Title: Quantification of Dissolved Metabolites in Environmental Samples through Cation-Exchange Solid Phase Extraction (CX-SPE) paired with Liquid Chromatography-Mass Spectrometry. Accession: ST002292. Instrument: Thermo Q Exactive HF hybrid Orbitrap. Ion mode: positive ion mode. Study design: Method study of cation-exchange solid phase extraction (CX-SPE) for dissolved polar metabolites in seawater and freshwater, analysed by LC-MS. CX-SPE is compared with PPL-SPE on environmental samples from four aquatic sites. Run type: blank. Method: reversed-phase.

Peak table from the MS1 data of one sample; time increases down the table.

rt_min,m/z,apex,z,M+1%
3.32,163.133,2.0e5,-,-
3.32,274.122,1.7e5,-,-
3.32,274.090,1.6e5,2,30
3.32,253.577,1.6e5,-,-
3.32,168.565,1.5e5,-,-
3.32,199.181,1.4e5,-,-
3.32,184.540,1.1e5,-,-
3.32,332.055,8.5e4,-,-
3.32,187.127,8.1e4,-,-
3.32,354.034,7.7e4,-,-
3.32,228.106,7.4e4,-,-
3.32,186.185,6.8e4,-,-
3.32,333.062,6.4e4,-,-
3.32,178.550,5.5e4,-,-
3.32,208.506,4.9e4,-,-
3.32,165.046,2.0e5,-,-
3.32,189.060,1.4e5,-,-
3.32,228.232,1.3e5,-,-
3.32,237.001,9.3e4,-,-
3.32,392.288,8.5e4,-,-
3.32,404.027,7.9e4,-,-
3.32,325.080,7.6e4,-,-
3.32,99.014,7.2e4,-,-
3.32,102.533,7.0e4,-,-
3.32,349.073,6.6e4,-,-
3.32,175.535,6.5e4,-,-
3.32,436.343,6.4e4,-,-
3.33,316.099,1.5e5,-,-
3.33,321.078,1.0e5,-,-
3.33,177.552,9.2e4,-,-
3.33,294.000,7.8e4,-,-
3.33,262.050,7.6e4,-,-
3.33,214.906,7.4e4,-,-
3.33,283.006,5.2e4,-,-
3.33,329.040,5.0e4,-,-
3.33,143.051,4.8e4,-,-
3.34,298.042,1.0e5,-,-
3.34,252.046,8.4e4,-,-
3.34,277.099,8.3e4,-,-
3.34,120.033,6.0e4,-,-
3.34,303.178,5.0e4,-,-
3.34,233.112,4.9e4,-,-
3.34,391.285,2.4e5,-,-
3.35,316.053,1.2e5,-,-
3.35,159.011,1.1e5,-,-
3.35,261.131,7.3e4,-,-
3.35,193.029,5.8e4,-,-
3.35,305.157,5.7e4,-,-
3.35,107.071,5.7e4,-,-
3.35,146.032,4.9e4,-,-
3.35,111.021,2.1e5,-,-
3.35,152.099,6.7e4,-,-
3.35,421.993,5.4e4,-,-
3.36,134.090,1.4e5,-,-
3.36,237.075,1.0e5,-,-
3.36,114.967,5.2e4,-,-
3.36,111.045,1.4e5,-,-
3.36,222.545,1.0e5,-,-
3.36,165.985,6.5e4,-,-
3.36,151.092,5.6e4,-,-
3.37,130.967,9.3e4,-,-
3.37,213.278,8.1e4,-,-
3.37,231.995,5.8e4,-,-
3.37,183.102,1.3e5,-,-
3.37,214.253,6.0e4,-,-
3.38,130.123,1.3e5,-,-
3.38,213.925,8.4e4,-,-
3.38,156.041,6.2e4,-,-
3.40,271.152,1.0e5,-,-
3.41,142.123,2.7e5,-,-
3.41,110.522,1.4e5,-,-
3.41,102.533,8.5e4,-,-
3.41,172.977,4.8e4,-,-
3.42,99.014,6.9e4,-,-
3.42,179.070,6.9e4,-,-
3.43,157.047,1.8e5,-,-
3.44,110.522,1.3e5,-,-
3.44,129.091,7.4e4,-,-
3.44,222.545,9.9e4,-,-
3.45,165.985,7.0e4,-,-
3.46,188.564,3.2e5,-,-
3.47,363.199,5.0e4,-,-
3.48,190.058,6.5e4,-,-
3.48,200.201,7.8e4,-,-
3.48,369.288,5.2e4,-,-
3.49,358.244,9.8e4,-,-
3.49,222.545,9.8e4,-,-
3.49,342.213,1.2e5,-,-
3.49,151.076,6.3e4,-,-
3.49,183.989,4.7e4,-,-
3.50,146.032,4.9e4,-,-
3.51,347.168,8.8e4,-,-
3.51,110.522,1.4e5,-,-
3.51,127.112,7.0e4,-,-
3.51,196.998,5.4e4,-,-
3.51,369.288,5.0e4,-,-
3.52,171.102,7.8e4,-,-
3.53,188.564,2.7e5,-,-
3.53,110.522,1.8e5,-,-
3.54,96.961,5.8e4,-,-
3.54,135.044,2.4e5,-,-
3.54,213.925,5.4e4,-,-
3.55,296.244,1.8e5,-,-
3.55,165.985,7.2e4,-,-
3.55,99.014,5.4e4,-,-
3.55,213.278,5.9e4,-,-
3.55,224.128,5.0e4,-,-
3.56,274.171,1.6e5,-,-
3.56,335.138,7.5e4,-,-
3.56,209.981,5.0e4,-,-
3.56,102.533,9.8e4,-,-
3.57,105.034,7.0e4,-,-
3.57,235.076,4.7e4,-,-
3.58,224.050,9.9e4,-,-
3.58,206.039,9.3e4,-,-
3.58,226.046,9.2e4,-,-
3.58,115.958,6.4e4,-,-
3.58,243.044,5.6e4,-,-
3.59,275.061,5.5e4,-,-
3.60,179.064,9.8e4,-,-
3.63,110.522,1.4e5,-,-
3.63,156.041,5.2e4,-,-
3.63,134.039,4.9e4,-,-
3.64,415.254,1.5e5,-,-
3.65,460.312,1.2e5,-,-
3.65,219.123,3.8e5,1,9
3.65,236.149,3.5e5,1,14
3.65,437.236,3.3e5,1,26
3.65,167.107,1.9e5,-,-
3.65,185.117,1.6e5,-,-
3.65,121.101,9.2e4,-,-
3.65,202.144,6.5e4,-,-
3.65,168.565,5.6e4,-,-
3.66,99.014,5.8e4,-,-
3.66,139.112,1.2e5,-,-
3.66,207.099,6.1e4,-,-
3.67,167.549,2.0e5,-,-
3.67,102.533,1.2e5,-,-
3.67,230.175,8.7e4,-,-
3.67,107.086,6.8e4,-,-
3.67,213.925,4.8e4,-,-
3.67,165.984,5.3e4,-,-
3.68,188.563,2.7e5,-,-
3.68,110.522,1.4e5,-,-
3.68,102.533,9.9e4,-,-
3.69,119.090,7.0e4,-,-
3.69,165.985,5.2e4,-,-
3.69,111.021,2.7e5,-,-
3.70,102.533,9.9e4,-,-
3.70,162.998,5.0e4,-,-
3.71,446.260,3.0e5,1,23
3.71,199.097,6.1e4,-,-
3.71,195.088,5.1e4,-,-
3.72,169.057,8.2e4,-,-
3.72,277.087,8.2e4,-,-
3.72,369.288,5.8e4,-,-
3.72,155.070,1.9e5,-,-
3.72,111.044,1.4e5,-,-
3.72,146.032,5.0e4,-,-
3.73,100.510,6.0e4,-,-
3.73,333.076,5.8e4,-,-
3.73,305.081,5.6e4,-,-
3.73,188.564,2.5e5,-,-
3.73,222.545,8.6e4,-,-
3.73,165.984,5.3e4,-,-
3.73,183.988,4.9e4,-,-
3.74,185.117,4.9e4,-,-
3.75,109.522,5.3e4,-,-
3.77,173.081,1.6e5,-,-
3.78,188.564,2.6e5,-,-
3.79,102.533,1.2e5,-,-
3.79,99.014,5.6e4,-,-
3.79,209.981,4.9e4,-,-
3.81,145.076,2.0e5,-,-
3.81,298.087,1.3e5,-,-
3.81,275.071,9.6e4,-,-
3.81,307.097,5.6e4,-,-
3.81,141.091,1.6e5,-,-
3.81,109.065,5.2e4,-,-
3.82,266.070,6.0e4,-,-
3.82,146.032,4.8e4,-,-
3.82,270.092,4.8e4,-,-
3.83,174.565,6.3e4,-,-
3.83,102.533,1.3e5,-,-
3.84,163.039,8.9e4,-,-
3.84,183.989,5.8e4,-,-
3.84,194.118,1.5e5,-,-
3.86,228.081,1.2e5,-,-
3.86,185.117,7.3e4,-,-
3.86,151.092,6.2e4,-,-
3.86,236.113,1.9e5,-,-
3.86,159.065,1.3e5,-,-
3.86,222.547,9.3e4,-,-
3.86,264.145,6.7e4,-,-
3.87,183.078,1.2e5,-,-
3.87,241.069,4.8e4,-,-
3.87,217.107,1.2e5,-,-
3.88,102.533,1.2e5,-,-
3.88,235.962,1.1e5,-,-
3.88,165.985,5.9e4,-,-
